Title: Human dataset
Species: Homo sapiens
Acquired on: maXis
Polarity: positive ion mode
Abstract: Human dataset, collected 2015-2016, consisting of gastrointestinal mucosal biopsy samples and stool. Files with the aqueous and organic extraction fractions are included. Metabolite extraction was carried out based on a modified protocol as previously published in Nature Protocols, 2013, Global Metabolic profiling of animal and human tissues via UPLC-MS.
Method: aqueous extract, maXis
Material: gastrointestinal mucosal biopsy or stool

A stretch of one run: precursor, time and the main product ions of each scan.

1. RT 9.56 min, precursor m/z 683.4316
w (≤ 15 %): m/z 494.0005	454.4327	359.9780	275.1814	251.0886	131.0880
m (15–50 %): m/z 622.0389	407.0938	129.1054
s (> 50 %): m/z 683.4267

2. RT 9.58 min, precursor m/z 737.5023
w (≤ 15 %): m/z 472.6804	391.6971	317.8854	291.1279	252.1480	216.0920	181.1393	129.0972	120.0781
s (> 50 %): m/z 737.5043

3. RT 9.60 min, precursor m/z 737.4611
w (≤ 15 %): m/z 645.9476	441.7282	396.1347	257.0826	254.0892	177.1014	155.8994	136.0569	134.0839
s (> 50 %): m/z 737.4615

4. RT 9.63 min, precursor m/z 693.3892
w (≤ 15 %): m/z 511.5913	422.7017	419.1580	339.0015	245.1092	184.0484	178.0970	145.0903	140.0943
s (> 50 %): m/z 693.3898

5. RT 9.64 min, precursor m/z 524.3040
w (≤ 15 %): m/z 524.3098	342.2709	340.2514	137.1108	104.0931	98.9723
m (15–50 %): m/z 172.9992	154.9907
s (> 50 %): m/z 341.2613	184.0498

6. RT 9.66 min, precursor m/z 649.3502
w (≤ 15 %): m/z 375.1907	373.1559	371.1626	301.0892	297.0235	184.0473	177.0882	148.9990	129.0816
s (> 50 %): m/z 649.3505

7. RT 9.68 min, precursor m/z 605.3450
w (≤ 15 %): m/z 395.8791	328.1939	327.1395	325.1755	316.8392	302.0986	301.0981	184.0497
m (15–50 %): m/z 327.1880
s (> 50 %): m/z 605.3415

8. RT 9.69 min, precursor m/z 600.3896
m (15–50 %): m/z 600.3810	583.3453	415.1949	321.1845	257.2111	221.1101	213.1936	177.0898
s (> 50 %): m/z 301.1061	133.0676

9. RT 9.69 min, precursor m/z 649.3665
w (≤ 15 %): m/z 371.1755	369.1956	365.0939	361.0000	342.2616	274.8101	149.0137	126.8975
m (15–50 %): m/z 184.0506
s (> 50 %): m/z 649.3627

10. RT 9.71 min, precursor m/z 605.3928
w (≤ 15 %): m/z 489.2028	434.1210	362.9793	328.2199	325.1914	302.1278	301.1230	175.0083
m (15–50 %): m/z 327.2117
s (> 50 %): m/z 605.3886

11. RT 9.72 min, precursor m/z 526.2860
w (≤ 15 %): m/z 354.2884	184.1088	173.0084	136.0524	104.1018	98.9825
m (15–50 %): m/z 342.2900	184.0626	155.0020
s (> 50 %): m/z 341.2885

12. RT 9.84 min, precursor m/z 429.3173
w (≤ 15 %): m/z 372.1904	311.2911	241.8925	229.9436	194.9902	169.0280	165.1673	113.0014	105.0433
s (> 50 %): m/z 429.3179

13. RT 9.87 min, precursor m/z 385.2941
w (≤ 15 %): m/z 337.8342	327.2268	315.2162	314.2041	305.8117	174.9810	170.0931	161.0624	138.9908
s (> 50 %): m/z 385.2921

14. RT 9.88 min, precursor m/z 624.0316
w (≤ 15 %): m/z 624.0352	558.0192	477.9913	475.9941	455.9893	413.9792	393.9717	331.9555
m (15–50 %): m/z 540.0076
s (> 50 %): m/z 622.0302

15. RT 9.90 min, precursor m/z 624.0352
w (≤ 15 %): m/z 624.0352	558.0129	541.0089	477.9936	475.9938	455.9878	413.9760	393.9701
m (15–50 %): m/z 540.0056
s (> 50 %): m/z 622.0300

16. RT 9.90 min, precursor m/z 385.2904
w (≤ 15 %): m/z 377.1076	359.2477	331.1090	307.7718	304.9051	283.0758	282.7716	218.0685	93.9790
s (> 50 %): m/z 385.2933

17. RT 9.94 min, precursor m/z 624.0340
w (≤ 15 %): m/z 624.0392	558.0162	477.9895	475.9909	455.9844	415.9709	413.9748	393.9706
m (15–50 %): m/z 540.0046
s (> 50 %): m/z 622.0289

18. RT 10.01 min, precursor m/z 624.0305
w (≤ 15 %): m/z 624.0312	558.0114	477.9855	475.9917	455.9866	415.9700	413.9727	393.9697
m (15–50 %): m/z 540.0038
s (> 50 %): m/z 622.0261

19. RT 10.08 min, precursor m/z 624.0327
w (≤ 15 %): m/z 624.0352	558.0167	477.9891	475.9951	455.9865	415.9742	393.9702	331.9533
m (15–50 %): m/z 540.0066
s (> 50 %): m/z 622.0283

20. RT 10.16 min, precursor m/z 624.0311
w (≤ 15 %): m/z 624.0338	558.0167	477.9885	475.9916	455.9865	413.9773	393.9689	331.9511
m (15–50 %): m/z 540.0053
s (> 50 %): m/z 622.0277

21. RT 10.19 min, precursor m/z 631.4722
w (≤ 15 %): m/z 571.3672	355.2106	335.1245	329.2331	328.1779	240.0717	177.9988	110.0772
s (> 50 %): m/z 328.2318	327.2276

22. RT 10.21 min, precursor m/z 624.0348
w (≤ 15 %): m/z 624.0325	558.0161	540.0067	477.9909	475.9934	455.9866	415.9709	393.9695	331.9557
s (> 50 %): m/z 622.0304

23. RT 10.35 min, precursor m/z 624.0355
w (≤ 15 %): m/z 624.0333	558.0119	477.9876	475.9930	455.9881	415.9738	413.9781	393.9683
m (15–50 %): m/z 540.0062
s (> 50 %): m/z 622.0291

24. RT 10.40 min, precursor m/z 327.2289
w (≤ 15 %): m/z 266.8506	241.1262	230.8969	206.8993	182.1036	149.1081	143.9781	105.0717
m (15–50 %): m/z 325.2074
s (> 50 %): m/z 327.2298

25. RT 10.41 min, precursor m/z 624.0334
w (≤ 15 %): m/z 624.0360	558.0164	477.9897	475.9923	455.9876	415.9765	413.9728	393.9701
m (15–50 %): m/z 540.0058
s (> 50 %): m/z 622.0292

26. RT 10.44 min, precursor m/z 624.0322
w (≤ 15 %): m/z 624.0305	558.0137	477.9901	475.9939	455.9860	415.9699	393.9703	331.9514
m (15–50 %): m/z 540.0056
s (> 50 %): m/z 622.0291

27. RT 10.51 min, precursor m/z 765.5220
w (≤ 15 %): m/z 618.6086	530.9264	448.7412	337.2665	327.2237	279.0957	256.1342	120.0804	110.0756
s (> 50 %): m/z 765.5275

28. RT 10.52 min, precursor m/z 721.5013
w (≤ 15 %): m/z 659.6234	478.3393	377.3411	326.2318	304.2204	302.0954	265.1641	256.9492
m (15–50 %): m/z 184.0689
s (> 50 %): m/z 721.4946

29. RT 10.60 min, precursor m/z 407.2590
w (≤ 15 %): m/z 385.8074	346.2413	341.2293	287.1368	229.2178	189.0014	139.0106	135.0412
s (> 50 %): m/z 169.0264	112.9991

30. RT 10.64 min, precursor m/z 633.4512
w (≤ 15 %): m/z 631.4037	442.2031	335.2085	335.1575	328.2362	325.2202	189.9547	135.0758
m (15–50 %): m/z 327.2304
s (> 50 %): m/z 633.4523
